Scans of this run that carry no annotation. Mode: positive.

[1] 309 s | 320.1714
202.9097[100] / 184.8994[35] / 183.0702[26] / 107.9538[24] / 101.0459[22] / 168.9035[17] / 118.9253[16] / 121.0843[15] / 128.9423[14] / 220.9218[14] / 232.1265[12] / 159.8939[12] / 209.0320[10] / 285.7817[9]

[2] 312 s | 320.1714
202.9075[100] / 134.8931[34] / 213.8450[23] / 118.9166[19] / 220.9099[19] / 184.9030[19] / 152.9066[17] / 102.9352[15] / 183.9012[14] / 140.9498[13] / 122.9519[11] / 182.9077[11] / 200.2362[10] / 120.9162[10]

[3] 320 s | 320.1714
202.9099[100] / 186.9085[28] / 200.9259[24] / 183.9074[20] / 220.9242[20] / 184.8968[14] / 213.8479[14] / 182.9161[14] / 204.9502[14] / 136.9243[14] / 148.9001[13] / 196.8716[13] / 125.0523[12] / 159.8966[12]

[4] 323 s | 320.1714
202.9085[100] / 183.9105[56] / 118.9258[27] / 184.8994[26] / 256.8288[20] / 182.9182[20] / 223.0043[19] / 132.9653[18] / 203.0294[17] / 204.9206[16] / 220.9168[16] / 221.0928[12] / 156.9201[11] / 256.8710[10]

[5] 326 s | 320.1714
202.9096[100] / 184.8997[48] / 213.9035[47] / 137.9632[31] / 159.8938[30] / 220.9098[28] / 230.9124[24] / 200.9137[19] / 125.0620[19] / 104.9400[18] / 102.9781[16] / 140.9213[16] / 172.8667[16] / 220.9571[11]

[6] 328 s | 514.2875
223.8160[100] / 110.0916[26] / 392.8332[14] / 100.0459[13] / 223.9932[11] / 117.0566[11] / 358.7856[10] / 238.8807[10] / 329.8268[6] / 358.8327[6] / 457.1765[5] / 379.1923[5] / 300.8502[4] / 501.3017[4]

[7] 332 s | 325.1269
202.9054[100] / 220.9209[35] / 160.9095[20] / 252.9072[20] / 173.0800[13] / 147.0552[10] / 118.9189[9] / 227.8649[7] / 228.8904[7] / 232.8644[6] / 214.8639[5] / 125.0236[5] / 212.9860[5] / 161.0048[4]

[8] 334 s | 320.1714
202.9106[100] / 220.9186[34] / 141.8841[30] / 152.9080[30] / 226.9788[28] / 184.9015[26] / 231.8628[25] / 121.0833[17] / 136.9317[16] / 142.8875[16] / 128.9319[15] / 182.9071[15] / 240.8606[9] / 129.9082[8]

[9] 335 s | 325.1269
202.9075[100] / 220.9153[45] / 214.8536[44] / 184.9296[42] / 184.8976[40] / 185.9150[34] / 120.8797[25] / 201.8647[24] / 104.0559[22] / 220.8154[19] / 230.9528[14] / 152.9027[14] / 184.9720[14] / 119.0482[12]

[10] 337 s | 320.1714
202.9105[100] / 220.9138[68] / 184.9043[40] / 152.9043[21] / 180.9629[17] / 215.8569[13] / 140.9538[12] / 183.0624[11] / 130.9087[10] / 228.8845[9] / 198.9337[9] / 182.9087[9] / 159.8931[9] / 129.0544[8]

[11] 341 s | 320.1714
202.9044[100] / 184.9011[43] / 182.9008[34] / 198.8826[32] / 186.9104[24] / 194.8787[20] / 122.9148[17] / 120.0460[16] / 128.9370[15] / 121.0202[15] / 159.9052[15] / 134.8920[14] / 136.9357[11] / 151.8962[11]

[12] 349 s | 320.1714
202.9068[100] / 286.7928[13] / 125.0599[12] / 183.9137[12] / 117.0518[12] / 160.9021[11] / 125.9492[10] / 184.8968[8] / 182.9147[7] / 200.9371[7] / 140.9221[6] / 161.9019[5] / 159.9046[4] / 186.9216[4]

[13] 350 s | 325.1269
202.9068[100] / 136.9550[52] / 220.9268[28] / 159.9220[24] / 246.8670[23] / 152.9102[23] / 222.8616[18] / 174.8677[15] / 138.9650[14] / 151.8936[13] / 140.9492[11] / 118.9205[9] / 100.0510[9] / 214.8685[8]

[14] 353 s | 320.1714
202.9111[100] / 136.9246[44] / 184.8982[39] / 214.8452[27] / 252.1015[16] / 186.9118[16] / 138.9614[15] / 256.8231[13] / 295.0294[12] / 121.9570[12] / 188.9211[11] / 166.9033[11] / 200.9274[9] / 118.9253[9]

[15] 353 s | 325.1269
202.9046[100] / 212.8635[88] / 105.0324[76] / 220.9171[75] / 140.9624[51] / 232.8654[37] / 190.8478[31] / 262.8775[28] / 185.9122[27] / 184.8988[26] / 138.9707[25] / 202.9447[20] / 100.0471[15] / 203.1844[13]

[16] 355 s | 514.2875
100.0442[100] / 247.8703[44] / 316.8464[41] / 336.1785[17] / 317.8936[9] / 284.8036[9] / 367.7985[9] / 331.8754[9] / 398.7819[8] / 409.8946[8] / 285.2791[8] / 378.0666[8] / 423.6516[8] / 164.9781[8]

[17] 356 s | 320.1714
202.9066[100] / 172.8712[38] / 200.9205[35] / 159.8929[29] / 234.9357[17] / 142.9452[17] / 184.8959[14] / 222.8474[14] / 140.9602[11] / 314.9524[8] / 264.8870[8] / 227.8112[7] / 100.1172[6] / 202.9741[6]

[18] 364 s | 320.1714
202.9086[100] / 100.0503[25] / 242.8790[19] / 152.9034[17] / 164.9022[16] / 174.8750[16] / 118.9145[16] / 220.9180[13] / 100.0857[12] / 182.9143[10] / 186.9072[10] / 125.0609[9] / 256.8141[7] / 161.0663[5]

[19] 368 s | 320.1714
202.9073[100] / 200.9157[40] / 238.8530[27] / 159.8944[24] / 156.9573[22] / 162.8995[18] / 186.9076[17] / 178.9398[17] / 220.9161[15] / 116.9076[14] / 182.9109[13] / 168.9865[12] / 217.0234[10] / 215.8691[9]

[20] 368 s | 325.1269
202.9083[100] / 220.9211[25] / 151.8638[24] / 160.8876[15] / 186.9150[13] / 152.9007[13] / 136.9300[12] / 174.8569[6] / 233.8918[5] / 293.9103[4] / 105.0783[3] / 138.0409[3]

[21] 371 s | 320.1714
202.9052[100] / 184.8971[49] / 177.0546[40] / 274.8304[35] / 292.0732[22] / 100.9492[19] / 118.9161[18] / 182.9017[16] / 152.9058[16] / 140.9469[14] / 232.9561[13] / 215.8953[13] / 256.8195[13] / 215.8632[13]

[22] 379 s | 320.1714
202.9078[100] / 146.0578[38] / 112.9928[33] / 151.0870[22] / 107.0264[19] / 220.9229[18] / 114.9484[18] / 152.9028[17] / 216.8641[17] / 184.9029[12] / 200.9342[11] / 105.0316[11] / 129.0609[10] / 136.9203[7]

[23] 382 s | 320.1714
202.9080[100] / 194.1470[23] / 168.8964[18] / 159.8985[16] / 205.9322[15] / 184.8961[15] / 214.8532[14] / 244.8792[14] / 232.8710[13] / 130.8855[13] / 118.0827[12] / 152.9070[8] / 136.9311[7] / 124.9924[6]

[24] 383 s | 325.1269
109.0268[100] / 220.9193[99] / 202.9079[68] / 178.8938[55] / 214.8570[48] / 160.9836[37] / 136.9296[29] / 134.8832[27] / 160.0807[27] / 203.1424[24] / 184.9019[22] / 101.9476[17] / 232.8702[17] / 101.9785[16]

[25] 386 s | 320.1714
202.9081[100] / 159.8990[41] / 122.9404[36] / 134.8956[17] / 118.9188[14] / 156.0174[14] / 220.9079[12] / 114.9462[11] / 184.8995[10] / 206.8340[7] / 160.9767[5] / 231.0252[5] / 301.6736[4] / 123.0215[4]

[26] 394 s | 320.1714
202.9147[100] / 129.0579[38] / 183.8986[35] / 184.8981[34] / 213.8692[19] / 254.8400[17] / 150.9076[17] / 260.8679[15] / 262.8871[14] / 105.0767[14] / 161.8902[13] / 276.8531[13] / 101.0556[13] / 234.9525[11]

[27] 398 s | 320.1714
140.9213[100] / 220.9199[94] / 184.8971[84] / 125.0600[64] / 122.9526[60] / 167.0745[55] / 202.9099[45] / 153.0157[40] / 160.9967[39] / 183.9100[32] / 198.8830[31] / 214.8668[31] / 148.9063[27] / 216.9298[21]

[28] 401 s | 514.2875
100.0503[100] / 375.7589[41] / 151.8901[27] / 161.0873[24] / 340.7375[18] / 233.0830[13] / 329.8515[12] / 365.4509[9] / 330.0321[9] / 420.8406[8] / 402.7699[7] / 425.7560[7] / 450.1531[7] / 161.1437[6]

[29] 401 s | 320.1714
202.9074[100] / 136.9294[41] / 220.9162[38] / 182.9095[28] / 136.9005[23] / 183.9129[16] / 242.8286[14] / 219.1670[12] / 244.8752[12] / 118.9388[11] / 118.9175[11] / 180.1040[9] / 198.8906[8] / 202.9900[8]

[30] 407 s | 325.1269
202.9112[100] / 175.9106[21] / 244.8841[18] / 232.8684[15] / 192.8742[13] / 136.9326[11] / 203.2320[10] / 220.9175[9] / 184.8963[7] / 214.8638[7] / 146.0818[6] / 199.7953[4] / 220.9627[3] / 162.0127[3]

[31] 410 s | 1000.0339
237.0150[100] / 734.3544[19] / 237.2044[11] / 883.7206[8] / 229.1105[7] / 237.1262[6] / 928.6184[4] / 312.7921[3] / 674.1213[3]

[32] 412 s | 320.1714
282.0695[100] / 202.9068[90] / 100.0452[32] / 212.8685[23] / 186.9131[21] / 182.9093[19] / 175.8736[18] / 136.8938[11] / 150.9155[11] / 220.9212[11] / 201.8859[11] / 122.9472[9] / 245.7443[9] / 203.9623[8]

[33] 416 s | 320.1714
202.9109[100] / 134.9004[37] / 140.9504[25] / 130.8970[20] / 184.8936[19] / 198.8819[15] / 103.0050[14] / 130.9550[13] / 249.8679[11] / 188.1539[10] / 169.8884[9] / 202.9766[6] / 245.1327[6] / 264.8509[6]

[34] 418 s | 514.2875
100.0465[100] / 288.8889[33] / 276.7558[25] / 331.7788[24] / 390.6701[19] / 500.9539[18] / 205.0750[18] / 115.0958[15] / 371.7706[11] / 238.9676[9] / 319.2978[8] / 334.7496[8] / 421.3380[8] / 399.0999[8]

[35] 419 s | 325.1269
202.9053[100] / 149.0793[32] / 220.9205[24] / 169.9228[20] / 118.9214[20] / 136.9226[17] / 164.8666[17] / 102.9431[14] / 314.7529[14] / 235.1126[12] / 232.8676[10] / 215.8722[10] / 264.8808[9] / 134.8925[8]

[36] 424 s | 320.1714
202.9091[100] / 184.9042[29] / 198.8904[22] / 204.8992[21] / 125.0588[16] / 140.9475[12] / 160.9932[12] / 220.9157[11] / 160.9087[11] / 100.0477[10] / 200.9277[10] / 244.8632[10] / 180.8955[9] / 204.9362[8]

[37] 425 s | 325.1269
202.9063[100] / 220.9173[80] / 262.8899[47] / 140.9531[38] / 144.9422[34] / 209.8474[33] / 146.9345[31] / 222.8979[26] / 246.8745[16] / 152.9061[11] / 214.8673[7] / 187.8689[6] / 282.1840[6] / 163.9283[5]

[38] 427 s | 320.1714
202.9079[100] / 184.9025[66] / 220.9157[42] / 201.9208[30] / 118.9204[27] / 122.9450[26] / 152.9022[25] / 128.9419[23] / 121.0673[22] / 160.9668[20] / 168.9138[19] / 120.9532[18] / 130.8868[16] / 130.9769[15]

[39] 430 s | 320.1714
202.9080[100] / 226.8778[33] / 214.8635[32] / 184.8976[27] / 256.8380[25] / 100.0441[24] / 215.8611[21] / 125.0373[17] / 140.9221[17] / 220.9283[15] / 103.0268[15] / 187.0052[11] / 152.8928[10] / 214.9058[9]

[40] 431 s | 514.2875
110.0712[100] / 100.0437[69] / 234.9218[21] / 464.2777[15] / 288.8452[11] / 468.4948[10] / 329.2059[9] / 365.1514[8] / 134.9288[8] / 347.3293[8] / 449.3708[7] / 495.1520[7] / 385.6852[7] / 473.6996[6]

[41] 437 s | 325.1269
202.9113[100] / 120.8763[59] / 194.9150[51] / 209.8411[41] / 220.9168[36] / 276.1339[32] / 141.9731[23] / 164.8700[18] / 166.9578[17] / 119.9925[15] / 168.8245[13] / 178.0838[12] / 115.9584[12] / 100.0704[12]

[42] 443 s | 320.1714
214.8532[100] / 274.8297[100] / 132.9121[88] / 220.9144[50] / 202.9160[46] / 184.8994[41] / 242.8889[37] / 100.0504[36] / 171.8749[26] / 125.0560[25] / 120.9624[25] / 128.8813[25] / 141.8907[23] / 186.9208[23]

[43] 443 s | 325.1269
202.9059[100] / 200.9197[29] / 220.9195[28] / 216.9280[15] / 215.8638[10] / 221.9225[9] / 256.8327[8] / 214.8522[8] / 212.8652[7] / 148.8579[6] / 204.9125[6] / 176.8848[5] / 216.9828[4] / 116.8861[4]

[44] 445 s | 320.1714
184.9053[100] / 202.9050[85] / 182.9076[56] / 215.8679[45] / 125.0596[33] / 124.9548[29] / 242.8861[28] / 224.8882[23] / 220.8990[22] / 188.9515[13] / 159.9026[10] / 244.8816[10] / 186.9160[9] / 210.9291[9]

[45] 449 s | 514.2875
117.0529[100] / 161.0812[70] / 199.1860[50] / 282.8420[24] / 335.8264[21] / 210.1500[20] / 385.1359[20] / 210.1767[18] / 100.0467[16] / 211.1113[16] / 377.9065[12] / 329.8435[11] / 412.8238[11] / 448.7918[10]

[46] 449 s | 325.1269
202.9072[100] / 220.9213[73] / 210.9423[51] / 184.8928[40] / 296.8147[34] / 122.9697[32] / 210.0922[32] / 316.8102[31] / 249.8282[29] / 144.8828[26] / 233.8577[23] / 134.8920[20] / 107.0891[17] / 222.9347[16]

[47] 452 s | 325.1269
220.9167[100] / 202.9059[73] / 125.0264[40] / 152.9000[28] / 186.9100[25] / 174.8807[22] / 165.9180[21] / 227.0723[20] / 137.1177[17] / 203.0882[16] / 264.8988[16] / 234.8822[13] / 158.8587[13] / 191.0382[12]

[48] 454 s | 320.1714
202.9099[100] / 220.9231[26] / 140.9507[24] / 227.8644[18] / 207.0035[12] / 218.9474[11] / 140.9148[11] / 104.9562[11] / 256.8227[9] / 152.8961[8] / 158.8645[8] / 125.0648[7] / 112.8983[6] / 165.8732[6]

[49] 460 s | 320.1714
202.9059[100] / 222.8672[29] / 220.9106[26] / 125.0592[26] / 207.8379[24] / 198.8820[21] / 143.0329[19] / 256.8153[13] / 186.9152[12] / 140.9104[12] / 131.0350[12] / 101.0481[11] / 180.8911[10] / 214.8556[10]

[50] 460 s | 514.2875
100.0447[100] / 329.8401[61] / 342.1575[52] / 347.2184[44] / 367.7987[40] / 219.1305[26] / 340.8168[18] / 282.9930[17] / 154.0873[15] / 348.7982[12] / 331.9641[12] / 118.0548[11] / 370.2716[10] / 434.7948[10]

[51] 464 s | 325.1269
202.9043[100] / 214.8570[26] / 242.1305[21] / 138.0258[12] / 244.8662[10] / 140.9546[10] / 258.8340[8] / 200.9215[8] / 181.9325[8] / 184.8995[7] / 118.9187[4] / 163.8082[4] / 215.0309[4] / 220.8674[4]

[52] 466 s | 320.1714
202.9107[100] / 217.0464[38] / 184.9209[21] / 136.9268[21] / 256.8178[17] / 102.9946[16] / 174.8842[15] / 153.9094[14] / 171.0636[14] / 214.8574[11] / 120.9511[10] / 220.9256[9] / 170.9369[9] / 125.0515[9]

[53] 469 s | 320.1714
184.9034[100] / 126.0599[66] / 100.0472[55] / 202.9175[43] / 220.9052[39] / 122.9109[35] / 156.8893[32] / 120.9562[25] / 234.1442[23] / 212.0641[21] / 290.8985[21] / 227.8689[15] / 204.0956[10] / 218.9514[10]

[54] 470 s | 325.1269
202.9073[100] / 220.9226[54] / 204.8998[34] / 171.1196[17] / 280.2472[11] / 217.0521[11] / 126.8794[9] / 137.9392[8] / 120.8832[7] / 178.1034[7] / 192.8364[6] / 246.8538[6] / 198.9069[5] / 310.8514[5]

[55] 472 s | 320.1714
202.9125[100] / 100.0520[60] / 124.9383[32] / 101.9193[31] / 168.8987[30] / 215.8645[24] / 159.8931[24] / 170.9317[23] / 184.9076[22] / 118.9168[18] / 194.8771[17] / 159.9146[16] / 309.7987[13] / 121.1369[9]

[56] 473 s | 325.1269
202.9098[100] / 112.9013[41] / 320.7901[34] / 117.0012[21] / 184.8988[18] / 214.8693[16] / 152.8992[15] / 203.2612[11] / 186.9129[11] / 262.8829[10] / 203.2352[9] / 120.1101[9] / 294.2606[8] / 220.9226[8]

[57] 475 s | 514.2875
224.1772[100] / 100.0535[42] / 446.1326[38] / 213.0018[31] / 215.1275[28] / 117.0510[25] / 269.8531[20] / 332.7901[19] / 289.7824[15] / 386.3593[9] / 193.0909[8] / 498.3964[8] / 382.0050[8] / 152.8494[8]

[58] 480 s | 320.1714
100.0482[100] / 184.9021[54] / 186.8869[48] / 118.9229[44] / 216.8612[35] / 202.9084[26] / 260.8601[25] / 228.8819[18] / 100.9043[18] / 184.0459[17] / 218.8270[16] / 262.8852[15] / 159.8887[14] / 220.9141[13]

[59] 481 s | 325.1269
202.9093[100] / 140.9199[78] / 114.9444[56] / 220.9088[50] / 136.9358[42] / 202.0665[28] / 118.0356[23] / 139.0062[16] / 139.0490[10] / 254.1821[8] / 220.9716[7] / 244.0091[7] / 194.8088[7] / 157.8772[7]

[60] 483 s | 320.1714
202.9059[100] / 140.9242[41] / 100.0487[37] / 119.0629[27] / 152.8965[26] / 198.0759[24] / 120.0792[22] / 111.0375[16] / 161.8946[16] / 103.9583[16] / 200.9184[14] / 127.0727[10] / 256.8236[9] / 184.8983[9]

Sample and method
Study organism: Homo sapiens
Acquired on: 6530 QTOF
Data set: sildenafil human invitro metabolites as time
MassIVE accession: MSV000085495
